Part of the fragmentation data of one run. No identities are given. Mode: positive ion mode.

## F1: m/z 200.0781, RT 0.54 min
84.9593 = 40%
87.0460 = 41%
96.9572 = 31%
109.0609 = 62%
114.9476 = 28%
114.9722 = 47%
128.9487 = 29%
135.9449 = 43%
145.9403 = 40%
152.9587 = 74%
156.1012 = 55%
158.0025 = 31%
158.9599 = 100%
171.0878 = 52%
177.0123 = 31%
182.1158 = 40%

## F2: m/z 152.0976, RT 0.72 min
89.0602 = 100%
107.0685 = 6%
128.0167 = 6%
133.0792 = 7%
152.0976 = 5%

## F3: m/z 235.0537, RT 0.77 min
112.9930 = 9%
115.0315 = 7%
119.0000 = 14%
121.0053 = 8%
124.9926 = 8%
137.0106 = 9%
153.9781 = 5%
161.0115 = 9%
163.0267 = 31%
177.0417 = 6%
179.0186 = 6%
181.0389 = 32%
189.0067 = 5%
189.0418 = 26%
192.9727 = 9%
206.0465 = 7%
207.0192 = 23%
207.0533 = 100%
212.1341 = 9%
219.8751 = 6%
225.0639 = 13%
226.0730 = 20%

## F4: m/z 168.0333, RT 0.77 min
84.9605 = 12%
85.9486 = 9%
89.0602 = 16%
104.9680 = 5%
124.0362 = 6%
133.0831 = 6%
143.9980 = 27%
144.9602 = 9%
150.1011 = 8%
151.0964 = 100%

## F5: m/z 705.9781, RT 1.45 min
84.0825 = 13%
168.0025 = 5%
248.9855 = 6%
265.9416 = 8%
282.8977 = 5%
333.9502 = 7%
418.3863 = 7%
432.9828 = 5%
446.9743 = 7%
516.8518 = 5%
518.0076 = 11%
540.0045 = 9%
582.0046 = 7%
602.0366 = 16%
602.8037 = 6%
611.0090 = 6%
619.9531 = 5%
644.0090 = 69%
644.0907 = 7%
645.0129 = 17%
657.9867 = 8%
705.9807 = 100%

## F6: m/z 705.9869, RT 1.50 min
189.0420 = 7%
208.9618 = 7%
257.0779 = 7%
314.0930 = 8%
348.8941 = 9%
425.8042 = 7%
435.9870 = 6%
520.8757 = 8%
540.0082 = 10%
593.7931 = 9%
600.3387 = 8%
602.0192 = 32%
621.3603 = 10%
622.0312 = 7%
622.7795 = 8%
627.0098 = 7%
637.9671 = 7%
644.0119 = 100%
645.0126 = 12%
646.0043 = 7%
649.9684 = 9%
685.9720 = 7%

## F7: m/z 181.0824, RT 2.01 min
97.9698 = 5%
103.0683 = 10%
121.0655 = 6%
123.0405 = 26%
124.0418 = 8%
131.9738 = 13%
136.9354 = 8%
140.1485 = 8%
165.0020 = 8%
168.9785 = 10%
172.0375 = 10%
181.0817 = 100%

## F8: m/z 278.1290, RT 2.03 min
129.0667 = 7%
149.0227 = 9%
177.0176 = 7%
180.1080 = 10%
191.0444 = 8%
207.9848 = 8%
209.0181 = 6%
213.1984 = 7%
216.9730 = 8%
219.0491 = 6%
231.0808 = 7%
251.0695 = 8%
259.1133 = 100%
260.1143 = 14%
273.1074 = 6%
278.1311 = 59%

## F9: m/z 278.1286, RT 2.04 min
113.0714 = 5%
139.0713 = 2%
151.0347 = 3%
163.0295 = 2%
174.1068 = 3%
178.1427 = 4%
207.0411 = 4%
207.1742 = 4%
232.1177 = 4%
258.7885 = 4%
259.1164 = 100%
260.1149 = 16%
261.9048 = 2%
275.1179 = 3%
278.1295 = 27%

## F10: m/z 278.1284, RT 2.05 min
112.0759 = 3%
136.0716 = 3%
136.9274 = 3%
171.1271 = 5%
177.0910 = 4%
198.9581 = 3%
200.0880 = 3%
214.0378 = 3%
234.9628 = 3%
236.1504 = 4%
236.8932 = 3%
254.0058 = 3%
259.1146 = 100%
260.1102 = 3%
263.0110 = 6%
278.1262 = 41%

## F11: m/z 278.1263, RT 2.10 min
84.9616 = 9%
123.1186 = 9%
150.0296 = 7%
163.0302 = 8%
164.0729 = 6%
192.0303 = 8%
209.0405 = 7%
213.9173 = 6%
216.9709 = 7%
218.7514 = 7%
231.9942 = 9%
237.1627 = 8%
259.0855 = 8%
259.1139 = 100%
260.1225 = 22%
261.1204 = 8%
263.9766 = 11%
265.0424 = 15%
278.1283 = 58%

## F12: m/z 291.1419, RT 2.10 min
114.0374 = 4%
155.1088 = 5%
173.1257 = 8%
190.0911 = 4%
194.1252 = 8%
212.1065 = 6%
215.0792 = 5%
223.9789 = 4%
225.9623 = 8%
227.0861 = 5%
227.2001 = 6%
248.1016 = 5%
262.0326 = 5%
266.9259 = 7%
273.0965 = 26%
274.9402 = 6%
289.0830 = 11%
289.1772 = 7%
291.1429 = 100%

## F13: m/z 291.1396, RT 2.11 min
95.0526 = 6%
119.9501 = 4%
146.0603 = 3%
162.0534 = 5%
173.0918 = 4%
179.0612 = 4%
211.1038 = 6%
214.0871 = 3%
227.1934 = 4%
228.0899 = 4%
241.8862 = 4%
257.0322 = 5%
273.0922 = 4%
279.9206 = 5%
289.0849 = 12%
291.1421 = 100%

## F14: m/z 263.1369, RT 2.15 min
86.1000 = 1%
109.0290 = 1%
121.0709 = 2%
134.1019 = 1%
148.0560 = 1%
157.9669 = 1%
159.8510 = 2%
187.0268 = 1%
188.9081 = 1%
208.0273 = 1%
218.1121 = 1%
235.1680 = 2%
244.1100 = 1%
250.0416 = 1%
259.1172 = 1%
261.0977 = 2%
261.1304 = 100%
263.1359 = 20%

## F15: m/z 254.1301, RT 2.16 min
82.0722 = 2%
87.0416 = 3%
89.0607 = 48%
103.0405 = 16%
107.0692 = 3%
108.0700 = 2%
119.0704 = 5%
121.0857 = 5%
126.1111 = 2%
131.0712 = 4%
133.0857 = 43%
140.0387 = 2%
147.0619 = 3%
151.0962 = 15%
170.0796 = 2%
177.1100 = 11%
192.0993 = 2%
195.1217 = 3%
207.1250 = 16%
221.1368 = 2%
235.1122 = 5%
239.1481 = 100%

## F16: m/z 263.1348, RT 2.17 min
261.1298 = 100%
263.1346 = 26%

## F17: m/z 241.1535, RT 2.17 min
85.0316 = 4%
87.0416 = 3%
89.0608 = 100%
89.9984 = 3%
90.0640 = 56%
91.0641 = 12%
128.9721 = 4%
132.8612 = 2%
133.0866 = 63%
134.0886 = 49%
135.0922 = 10%
151.0970 = 10%
154.1024 = 3%
169.0892 = 3%
177.1097 = 6%
178.1161 = 24%
179.1157 = 3%
196.1236 = 10%
222.1122 = 3%
224.1474 = 3%
239.1505 = 14%
241.1555 = 10%

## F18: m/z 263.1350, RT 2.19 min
261.0661 = 1%
261.1305 = 100%
263.1347 = 35%

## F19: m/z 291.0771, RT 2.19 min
105.0522 = 4%
120.0645 = 5%
165.0876 = 5%
175.1932 = 4%
180.1295 = 5%
185.0579 = 4%
192.0133 = 3%
195.0542 = 4%
195.1261 = 7%
196.9822 = 4%
197.0610 = 5%
205.0116 = 7%
207.0481 = 5%
218.0688 = 4%
221.0722 = 19%
227.1883 = 5%
231.0780 = 10%
232.0844 = 5%
251.0777 = 5%
289.0889 = 100%
289.1346 = 6%
291.0778 = 59%

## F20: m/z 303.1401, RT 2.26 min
160.9542 = 2%
170.0454 = 3%
175.0867 = 2%
202.0296 = 2%
202.0824 = 2%
216.1017 = 2%
258.1147 = 3%
263.9120 = 2%
266.1467 = 3%
279.0537 = 3%
285.0880 = 2%
285.1188 = 2%
293.0546 = 3%
301.1173 = 2%
301.1570 = 3%
303.1407 = 100%

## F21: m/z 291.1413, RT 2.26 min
108.0539 = 5%
162.0921 = 10%
171.0342 = 5%
176.0663 = 4%
187.1219 = 4%
225.0713 = 6%
231.0726 = 4%
243.8509 = 4%
245.0370 = 6%
246.0917 = 6%
257.7870 = 7%
259.1145 = 54%
262.1095 = 5%
274.1077 = 5%
285.0055 = 4%
286.9526 = 8%
291.1420 = 100%

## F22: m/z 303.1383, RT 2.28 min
85.0985 = 8%
105.0697 = 6%
123.1168 = 10%
134.0840 = 6%
143.0115 = 5%
149.0651 = 6%
152.0687 = 6%
159.0713 = 10%
167.1083 = 10%
175.1403 = 7%
176.0155 = 6%
211.0822 = 5%
217.1040 = 5%
217.9563 = 8%
243.0710 = 6%
256.0356 = 4%
284.1525 = 5%
285.1243 = 6%
287.1519 = 7%
296.2269 = 7%
301.1240 = 6%
303.1409 = 100%

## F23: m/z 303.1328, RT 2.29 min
109.0635 = 41%
128.1081 = 51%
140.0719 = 43%
144.9829 = 55%
162.0465 = 61%
204.1101 = 61%
217.1034 = 100%
224.1056 = 55%
231.0195 = 33%
235.0872 = 59%
236.1165 = 37%
258.1503 = 61%
259.0501 = 57%
263.1533 = 57%
265.1111 = 67%
287.8026 = 37%
297.0327 = 94%

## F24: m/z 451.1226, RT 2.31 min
87.0445 = 5%
128.0444 = 7%
133.0812 = 6%
151.0342 = 5%
167.1558 = 8%
174.0858 = 5%
187.0570 = 6%
239.0901 = 5%
297.0448 = 5%
331.1606 = 6%
332.1763 = 5%
349.0142 = 5%
369.1405 = 6%
371.1631 = 8%
405.0901 = 6%
413.1867 = 6%
431.1556 = 8%
433.7680 = 6%
440.7376 = 5%
449.0521 = 4%
449.2625 = 5%
451.1203 = 100%

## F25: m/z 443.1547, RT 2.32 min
163.0272 = 6%
171.0312 = 9%
189.0418 = 17%
211.1530 = 7%
222.1461 = 6%
233.0723 = 6%
240.9830 = 5%
252.0779 = 7%
275.0985 = 7%
277.0961 = 6%
282.0256 = 8%
289.2463 = 6%
317.1198 = 8%
341.1614 = 6%
349.1871 = 60%
360.1101 = 9%
365.1577 = 14%
366.1216 = 7%
379.1723 = 7%
384.0464 = 8%
441.3048 = 6%
443.1562 = 100%

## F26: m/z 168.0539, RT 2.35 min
82.0222 = 4%
88.9951 = 9%
89.0631 = 7%
103.0048 = 9%
121.9852 = 6%
126.0438 = 20%
132.9648 = 6%
138.0310 = 4%
139.0327 = 7%
139.0479 = 9%
143.9969 = 5%
148.0581 = 14%
155.0462 = 7%
159.0273 = 6%
168.0540 = 100%

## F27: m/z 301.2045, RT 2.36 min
89.0607 = 25%
107.0715 = 1%
133.0856 = 27%
134.0883 = 1%
161.0639 = 1%
177.1118 = 15%
195.1220 = 3%
221.1391 = 1%
239.1492 = 2%
283.1742 = 100%
284.1781 = 13%
285.1793 = 2%

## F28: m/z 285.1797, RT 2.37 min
87.0469 = 3%
89.0603 = 100%
90.0641 = 18%
91.0649 = 7%
107.0714 = 3%
133.0513 = 2%
133.0870 = 90%
134.0881 = 20%
135.0872 = 3%
151.1019 = 2%
165.1286 = 1%
177.1127 = 19%
178.1151 = 10%
179.1172 = 3%
195.1228 = 8%
196.1226 = 3%
197.1305 = 3%
222.1446 = 3%
239.1423 = 2%
240.1510 = 4%
283.1744 = 41%
285.1778 = 6%

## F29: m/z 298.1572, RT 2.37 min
87.0449 = 10%
89.0606 = 52%
103.0393 = 42%
103.0758 = 3%
104.0436 = 2%
107.0730 = 2%
131.0700 = 8%
133.0856 = 44%
147.0639 = 7%
163.0962 = 6%
165.1104 = 2%
175.0967 = 8%
177.1111 = 27%
191.0899 = 2%
195.1219 = 3%
221.1384 = 2%
239.1472 = 3%
251.1501 = 4%
269.1559 = 3%
279.1439 = 3%
283.1740 = 100%
284.1768 = 2%

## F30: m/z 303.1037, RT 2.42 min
91.0555 = 5%
137.0599 = 6%
182.0821 = 4%
189.1304 = 6%
195.0957 = 5%
202.1094 = 5%
230.1368 = 4%
245.0436 = 5%
255.1798 = 4%
259.0712 = 5%
279.9961 = 4%
303.1008 = 100%

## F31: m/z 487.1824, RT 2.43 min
81.0717 = 9%
145.1037 = 9%
151.0382 = 10%
155.0828 = 10%
161.0092 = 12%
197.9997 = 10%
207.0694 = 11%
231.1109 = 10%
247.9290 = 11%
252.0706 = 9%
266.0984 = 9%
267.1130 = 9%
277.1295 = 10%
345.1558 = 9%
351.0179 = 9%
369.0328 = 10%
393.2067 = 100%
407.1750 = 9%
423.2223 = 45%
426.1787 = 11%
485.3585 = 13%
487.1858 = 52%

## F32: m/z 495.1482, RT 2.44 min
89.0613 = 4%
142.9388 = 4%
156.0919 = 4%
195.0296 = 4%
198.9003 = 4%
216.1029 = 4%
256.0759 = 4%
275.1364 = 6%
285.1066 = 4%
287.1491 = 7%
297.0355 = 4%
298.0581 = 4%
303.1959 = 4%
375.1975 = 16%
395.0210 = 4%
401.2514 = 4%
433.1073 = 5%
466.2416 = 4%
476.3734 = 4%
493.1247 = 18%
493.1667 = 8%
495.1505 = 100%

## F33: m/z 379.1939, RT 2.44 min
136.0442 = 5%
167.0800 = 6%
197.0509 = 9%
198.0719 = 6%
228.0304 = 5%
259.1083 = 7%
268.0028 = 5%
280.0035 = 6%
299.1412 = 8%
303.1378 = 7%
313.0371 = 6%
313.2087 = 5%
329.9576 = 5%
357.0535 = 6%
359.1035 = 5%
361.1501 = 12%
362.1583 = 13%
366.2198 = 5%
367.0066 = 5%
377.1422 = 35%
377.1947 = 14%
379.1947 = 100%

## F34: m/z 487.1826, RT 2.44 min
137.0245 = 6%
228.9042 = 6%
229.0741 = 6%
229.1543 = 8%
245.0461 = 7%
251.0859 = 12%
255.1138 = 6%
257.1053 = 8%
270.1309 = 6%
279.1044 = 9%
296.1895 = 6%
321.1560 = 12%
340.7936 = 11%
349.1825 = 9%
379.1062 = 7%
393.0545 = 8%
393.2096 = 100%
407.1870 = 13%
409.0796 = 7%
409.1798 = 16%
423.2165 = 17%
487.1825 = 68%

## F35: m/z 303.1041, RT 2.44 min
97.0627 = 6%
101.0589 = 6%
132.0667 = 5%
134.9965 = 6%
160.8960 = 6%
161.0455 = 7%
166.9488 = 7%
203.0733 = 6%
209.0656 = 6%
217.9536 = 9%
225.0702 = 6%
231.1048 = 9%
234.0390 = 6%
239.0267 = 10%
267.9105 = 7%
272.0912 = 9%
275.0840 = 6%
280.1290 = 6%
284.1301 = 6%
284.1763 = 7%
298.9879 = 6%
303.1038 = 100%

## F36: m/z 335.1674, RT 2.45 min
130.0792 = 3%
152.0778 = 3%
155.0864 = 4%
161.0979 = 3%
165.1342 = 2%
185.0201 = 2%
188.0943 = 2%
217.1357 = 2%
229.0696 = 2%
232.0955 = 2%
234.1285 = 2%
243.1212 = 2%
257.0096 = 3%
303.1388 = 22%
304.1567 = 2%
305.1425 = 2%
320.1775 = 2%
333.0920 = 2%
333.1165 = 5%
333.1448 = 4%
333.2099 = 3%
335.1669 = 100%

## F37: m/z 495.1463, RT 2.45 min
124.9934 = 3%
151.0057 = 3%
186.0875 = 2%
197.0476 = 2%
199.0995 = 2%
216.0815 = 4%
224.0659 = 2%
265.0992 = 2%
306.8903 = 2%
311.0186 = 2%
322.1167 = 2%
326.1858 = 2%
327.1379 = 2%
362.7221 = 3%
375.1949 = 11%
376.2028 = 3%
386.8704 = 2%
452.5369 = 2%
458.1771 = 3%
459.7749 = 2%
493.1427 = 4%
495.1487 = 100%

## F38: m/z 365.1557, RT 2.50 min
231.0841 = 1%
319.1333 = 3%
363.1615 = 100%
365.1566 = 33%

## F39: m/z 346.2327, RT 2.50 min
89.0605 = 43%
90.0641 = 3%
133.0857 = 42%
134.0885 = 4%
177.1110 = 16%
178.1147 = 2%
183.0775 = 2%
195.1230 = 1%
221.1376 = 5%
239.1475 = 3%
283.1741 = 4%
327.2004 = 100%
328.2041 = 30%
329.2060 = 5%
344.2277 = 5%

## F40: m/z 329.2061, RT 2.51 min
87.0449 = 2%
89.0605 = 86%
90.0636 = 6%
107.0702 = 3%
131.0697 = 1%
133.0858 = 100%
134.0887 = 11%
135.0910 = 1%
151.0947 = 2%
177.1113 = 39%
178.1156 = 6%
195.1216 = 3%
221.1378 = 7%
222.1392 = 2%
239.1476 = 7%
240.1516 = 2%
265.1659 = 1%
283.1741 = 8%
284.1759 = 2%
309.1910 = 1%
327.2002 = 94%
329.2047 = 5%

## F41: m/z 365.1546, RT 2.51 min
305.1561 = 7%
306.1621 = 3%
363.1617 = 100%
365.1556 = 37%

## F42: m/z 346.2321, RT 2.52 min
87.0448 = 1%
89.0608 = 36%
90.0637 = 2%
107.0706 = 1%
133.0858 = 45%
134.0894 = 4%
177.1116 = 18%
178.1143 = 3%
183.0783 = 3%
221.1375 = 5%
222.1403 = 1%
239.1480 = 4%
283.1743 = 4%
284.1779 = 1%
327.2004 = 100%
328.2033 = 28%
329.2056 = 6%
344.2279 = 6%

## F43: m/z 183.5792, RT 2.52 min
91.0307 = 9%
97.9734 = 4%
100.9933 = 4%
113.9625 = 4%
123.0819 = 3%
124.9899 = 3%
126.0448 = 24%
135.0492 = 5%
139.0315 = 4%
139.0520 = 49%
145.0180 = 16%
148.0576 = 19%
159.9660 = 11%
161.0156 = 4%
161.0338 = 5%
161.0639 = 100%
162.0296 = 2%
163.0286 = 14%
165.0912 = 3%
168.0572 = 3%
174.0777 = 5%
181.0383 = 21%

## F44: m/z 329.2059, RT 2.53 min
87.0451 = 2%
89.0605 = 99%
90.0643 = 6%
107.0701 = 3%
133.0858 = 96%
134.0893 = 11%
135.0945 = 1%
177.1120 = 44%
178.1147 = 6%
195.1218 = 4%
221.1373 = 7%
239.1485 = 7%
283.1748 = 11%
327.2005 = 100%
329.2092 = 4%

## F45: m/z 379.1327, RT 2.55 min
95.0502 = 1%
115.0089 = 2%
133.0881 = 1%
171.1359 = 1%
181.0406 = 2%
189.0430 = 3%
201.1460 = 1%
207.0133 = 1%
224.8479 = 1%
231.0931 = 1%
261.1320 = 3%
277.0940 = 4%
294.9953 = 1%
303.0569 = 2%
305.0729 = 2%
308.7081 = 2%
319.1371 = 14%
322.1525 = 1%
377.0304 = 1%
377.0679 = 4%
377.1409 = 100%
379.1341 = 56%

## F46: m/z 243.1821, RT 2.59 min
81.0694 = 14%
84.0413 = 10%
84.0817 = 10%
102.0924 = 39%
114.0526 = 7%
123.1180 = 28%
128.1078 = 6%
158.9853 = 6%
167.0590 = 7%
184.0805 = 8%
193.1379 = 10%
195.0911 = 6%
197.1261 = 5%
198.1126 = 6%
225.1087 = 9%
227.0713 = 7%
227.0924 = 6%
228.1028 = 7%
243.1808 = 100%

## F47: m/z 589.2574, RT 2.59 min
89.0613 = 8%
162.0971 = 9%
221.0679 = 8%
243.1042 = 9%
245.1515 = 8%
294.0917 = 9%
323.0820 = 12%
336.1933 = 9%
349.9718 = 10%
351.1036 = 8%
393.2040 = 13%
437.2396 = 18%
438.2413 = 9%
481.2683 = 10%
501.2188 = 11%
507.1898 = 12%
536.0136 = 11%
558.0287 = 30%
573.2164 = 12%
574.1934 = 9%
586.0545 = 10%
589.2565 = 100%

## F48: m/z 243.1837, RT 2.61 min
81.0713 = 5%
86.1020 = 7%
95.0869 = 10%
102.0923 = 68%
123.1158 = 26%
128.0951 = 6%
164.0696 = 8%
179.1228 = 6%
186.0827 = 7%
194.0568 = 11%
206.1168 = 6%
221.0332 = 11%
224.1391 = 10%
225.0934 = 10%
243.1813 = 100%

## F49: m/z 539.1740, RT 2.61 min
133.0886 = 9%
159.1148 = 8%
165.0745 = 10%
239.0889 = 12%
240.0893 = 6%
249.1522 = 7%
285.0498 = 6%
304.0356 = 7%
318.0816 = 8%
366.2026 = 7%
397.0542 = 8%
419.2245 = 6%
423.0558 = 8%
427.2080 = 12%
437.2378 = 7%
439.0198 = 9%
461.1413 = 7%
505.2431 = 8%
519.1830 = 6%
523.2621 = 14%
537.2700 = 6%
539.1735 = 100%

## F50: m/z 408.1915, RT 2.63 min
207.0851 = 3%
231.0836 = 3%
305.1661 = 4%
331.1655 = 4%
363.1626 = 16%
364.1642 = 4%
408.1914 = 100%

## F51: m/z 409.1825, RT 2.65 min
217.1014 = 1%
231.0835 = 1%
245.0181 = 1%
275.1174 = 1%
346.1184 = 1%
349.1850 = 2%
363.1634 = 3%
364.1668 = 1%
407.1881 = 100%
409.1831 = 89%

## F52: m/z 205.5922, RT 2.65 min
117.0369 = 4%
119.0917 = 4%
126.0449 = 24%
131.0504 = 4%
139.0541 = 12%
140.0544 = 4%
143.0010 = 6%
145.0166 = 13%
148.0608 = 7%
149.0630 = 4%
161.0368 = 4%
161.0655 = 74%
163.0274 = 29%
177.0422 = 6%
181.0374 = 18%
183.0525 = 5%
183.0777 = 100%
184.0764 = 3%
185.0702 = 4%
187.7828 = 5%
188.0299 = 4%
189.0423 = 7%

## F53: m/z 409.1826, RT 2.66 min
349.1835 = 10%
350.1867 = 1%
407.1884 = 100%
409.1859 = 12%

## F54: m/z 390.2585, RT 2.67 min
87.0450 = 1%
89.0605 = 39%
90.0635 = 2%
131.0701 = 1%
133.0856 = 43%
134.0891 = 3%
177.1110 = 20%
178.1137 = 2%
205.0910 = 2%
221.1373 = 5%
239.1468 = 1%
265.1638 = 2%
283.1748 = 5%
327.1978 = 3%
353.2137 = 1%
371.2267 = 100%
372.2304 = 26%
373.2328 = 5%
388.2524 = 16%

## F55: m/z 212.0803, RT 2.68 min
90.9881 = 5%
120.0265 = 3%
125.9878 = 3%
126.0401 = 4%
133.0043 = 3%
134.9988 = 4%
139.0524 = 9%
145.0169 = 4%
145.9594 = 3%
147.0334 = 3%
152.0609 = 3%
161.0653 = 21%
162.0052 = 3%
162.0635 = 4%
177.0578 = 3%
183.0777 = 23%
184.0802 = 4%
190.0644 = 5%
190.1314 = 5%
205.0078 = 3%
207.0546 = 9%
212.0804 = 100%

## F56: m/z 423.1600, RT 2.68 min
87.0480 = 2%
160.9936 = 2%
207.0570 = 3%
214.1048 = 2%
233.0672 = 3%
251.0751 = 2%
259.0178 = 2%
288.0972 = 3%
289.1495 = 2%
321.1162 = 4%
329.7068 = 2%
334.1301 = 2%
361.1585 = 2%
363.1629 = 16%
364.1648 = 3%
379.1761 = 3%
385.1877 = 3%
409.0791 = 3%
420.8980 = 2%
421.0970 = 4%
421.1676 = 90%
423.1578 = 100%

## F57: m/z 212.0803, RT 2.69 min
100.9913 = 7%
120.9815 = 7%
126.0451 = 6%
133.0975 = 6%
135.0507 = 6%
139.0529 = 6%
146.0428 = 6%
148.0528 = 8%
161.0636 = 93%
165.0641 = 6%
168.0646 = 6%
169.0769 = 6%
174.0688 = 17%
181.0590 = 9%
183.0446 = 11%
183.0779 = 56%
184.0824 = 7%
189.0231 = 6%
194.1000 = 7%
195.0366 = 6%
205.0129 = 6%
212.0809 = 100%

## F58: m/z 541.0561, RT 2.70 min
89.0607 = 1%
108.0465 = 3%
116.0268 = 3%
156.0109 = 45%
157.0126 = 3%
158.0088 = 2%
271.0314 = 100%
272.0335 = 14%
273.0262 = 7%
274.0331 = 2%
459.2821 = 2%

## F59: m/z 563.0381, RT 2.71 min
91.9118 = 2%
156.0065 = 3%
195.0575 = 2%
208.8409 = 2%
241.0803 = 2%
271.0309 = 5%
291.0792 = 2%
293.0129 = 100%
294.0127 = 15%
295.0085 = 7%
311.0222 = 8%
317.0641 = 2%
362.9940 = 2%
383.1088 = 2%
399.0788 = 2%
443.0608 = 2%
477.2058 = 2%
481.2614 = 13%
482.2650 = 3%
483.2707 = 2%
509.1262 = 2%
545.0967 = 2%

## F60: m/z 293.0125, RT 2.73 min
102.0887 = 8%
120.0796 = 8%
123.1198 = 10%
143.0961 = 19%
161.0618 = 10%
174.0648 = 14%
193.1370 = 9%
194.9897 = 8%
199.9416 = 6%
202.1001 = 12%
220.0654 = 11%
226.0948 = 12%
229.1247 = 10%
246.1180 = 11%
247.1096 = 7%
291.1691 = 9%
293.0087 = 100%

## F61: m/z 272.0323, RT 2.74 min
80.0519 = 1%
92.0496 = 10%
93.0527 = 1%
108.0437 = 20%
116.0272 = 6%
156.0109 = 100%
157.0140 = 6%
158.0083 = 5%
200.1082 = 1%
272.0305 = 4%

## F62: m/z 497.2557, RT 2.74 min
79.0540 = 4%
151.9830 = 4%
156.0112 = 6%
218.1115 = 4%
247.0804 = 4%
251.0693 = 4%
270.0794 = 5%
273.1008 = 4%
293.1223 = 5%
319.9782 = 4%
354.1236 = 7%
388.9987 = 4%
409.1807 = 5%
410.1680 = 4%
453.1985 = 14%
457.1590 = 5%
479.2474 = 44%
480.2443 = 4%
494.2250 = 4%
495.1777 = 5%
495.2415 = 22%
497.2566 = 100%

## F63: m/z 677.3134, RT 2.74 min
133.0902 = 7%
170.0822 = 10%
186.0763 = 9%
255.0689 = 9%
305.1784 = 9%
319.1484 = 9%
329.1620 = 10%
350.1329 = 7%
360.1333 = 8%
375.1020 = 8%
393.2047 = 26%
403.2413 = 8%
407.1847 = 8%
411.1362 = 12%
437.2397 = 15%
439.1657 = 11%
481.2541 = 27%
647.3717 = 8%
658.2943 = 8%
661.2308 = 12%
662.7190 = 9%
677.3057 = 100%

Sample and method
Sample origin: Homo sapiens
Mass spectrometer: maXis
Study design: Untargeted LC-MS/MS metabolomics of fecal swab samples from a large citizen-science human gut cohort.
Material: feces
Clinical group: healthy
Extract: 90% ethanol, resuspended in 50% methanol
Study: AmericanGut3K dataset
